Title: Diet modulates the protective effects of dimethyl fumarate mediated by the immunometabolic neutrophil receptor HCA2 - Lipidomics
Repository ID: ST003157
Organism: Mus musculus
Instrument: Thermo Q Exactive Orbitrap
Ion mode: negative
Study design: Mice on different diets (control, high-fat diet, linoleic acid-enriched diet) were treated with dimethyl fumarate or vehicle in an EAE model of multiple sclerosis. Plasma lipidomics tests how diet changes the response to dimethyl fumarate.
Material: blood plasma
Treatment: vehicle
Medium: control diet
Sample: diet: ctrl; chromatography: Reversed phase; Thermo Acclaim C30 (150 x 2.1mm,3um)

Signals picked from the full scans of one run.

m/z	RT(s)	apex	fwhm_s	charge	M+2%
364.2116	251	1.0e5	8	-	-
830.2863	251	9.2e4	8	-	-
620.3958	251	8.4e4	10	-	-
1210.5262	251	6.8e4	6	-	-
1093.3065	251	6.8e4	6	-	-
369.3020	251	6.7e4	8	-	-
409.1918	251	6.1e4	6	-	-
820.2509	251	5.2e4	8	-	-
483.1967	251	5.0e4	8	-	-
825.1115	253	4.6e5	8	1	27
1044.2793	253	1.2e5	10	-	-
441.2049	253	1.0e5	7	-	-
560.3751	253	7.2e4	10	-	-
797.1162	253	6.8e4	8	-	-
952.3306	253	5.3e4	10	1	-
1020.3181	253	4.8e4	10	1	-
655.1636	255	1.4e5	7	1	38
1112.2680	255	4.7e4	13	-	-
396.2197	256	2.6e5	13	1	-
589.4511	256	1.3e5	10	1	-
619.4618	256	9.3e4	8	-	-
875.5370	256	6.1e4	8	1	-
605.2425	258	3.1e5	8	1	9
859.5430	258	2.1e5	8	1	17
627.2245	258	1.7e5	8	1	-
649.2069	258	1.3e5	8	1	-
673.2309	258	6.7e4	8	1	-
492.3490	258	6.5e4	12	1	-
552.3710	258	5.6e4	10	1	-
671.1886	258	4.3e4	6	-	-
329.2505	260	6.3e4	10	-	-
873.5222	260	5.6e4	10	1	-
522.3250	261	1.4e5	10	1	-
507.3180	261	4.7e4	9	-	-
494.3649	263	6.7e5	11	1	6
554.3865	263	5.6e5	11	1	6
463.2919	263	2.7e5	9	1	-
650.3699	263	2.4e5	9	1	8
481.3003	263	2.1e5	11	1	15
491.3260	263	2.0e5	16	1	6
718.3580	263	1.7e5	9	1	6
786.3460	263	1.2e5	11	1	-
535.3522	263	1.1e5	15	1	9
922.3223	263	8.9e4	12	1	-
854.3340	263	8.6e4	12	-	-
507.3506	263	6.4e4	9	-	-
990.3092	263	6.4e4	22	-	-
1058.2967	263	5.1e4	19	1	-
297.2817	265	1.7e5	14	1	-
981.1368	265	1.7e5	8	1	44
737.1678	265	7.4e4	9	1	43
485.0719	265	7.3e4	8	1	-
622.3748	265	6.8e4	11	1	-
781.1947	265	6.3e4	7	1	41
532.3052	265	5.8e4	9	1	-
690.3629	265	5.2e4	11	1	-
971.1076	265	5.1e4	8	1	71
520.3808	265	4.7e4	11	-	-
998.1272	265	4.6e4	11	1	44
1126.2839	265	4.0e4	18	-	-
1045.6798	267	1.8e5	11	1	21
727.1391	267	1.1e5	9	1	70
313.0804	267	1.0e5	9	-	-
754.1582	267	9.3e4	11	1	45
524.3394	267	8.6e4	9	1	-
297.0489	267	6.2e4	9	-	-
395.0840	267	4.7e4	9	-	-
466.3340	269	4.5e5	9	1	5
494.3292	269	5.3e4	11	1	-
565.4517	269	5.2e4	18	1	-
776.5213	270	1.9e5	9	1	14
722.4681	270	7.3e4	11	1	-
299.2612	270	7.0e4	11	1	-
511.3503	272	4.9e4	10	1	-
569.3064	273	5.5e4	14	1	-
591.4677	277	4.1e5	11	1	-
423.3300	277	1.4e5	11	1	-
613.4500	277	1.2e5	11	1	-
477.3074	279	6.4e5	10	1	4
545.2954	279	6.3e4	11	1	-
632.9279	279	4.1e4	45	-	-
655.4259	280	6.7e5	9	1	11
1165.6913	280	2.4e5	9	1	31
463.2917	280	1.9e5	11	1	12
340.2126	280	8.4e4	8	-	-
930.5886	280	6.1e4	18	-	-
724.8781	280	4.9e4	26	-	-
1027.6667	283	3.7e5	11	1	21
588.9011	283	2.6e5	15	1	4
967.5769	283	1.5e5	11	1	46
656.8894	283	1.2e5	20	1	-
323.2218	283	1.2e5	9	-	-
602.9171	283	1.0e5	18	-	-
994.5963	283	9.6e4	11	1	22
255.2342	283	7.6e4	9	-	-
670.9054	283	6.2e4	19	-	-
578.8725	283	6.0e4	22	-	-
799.1376	283	6.0e4	8	-	-
1095.6535	283	5.7e4	9	1	-
731.1497	283	5.1e4	8	-	-
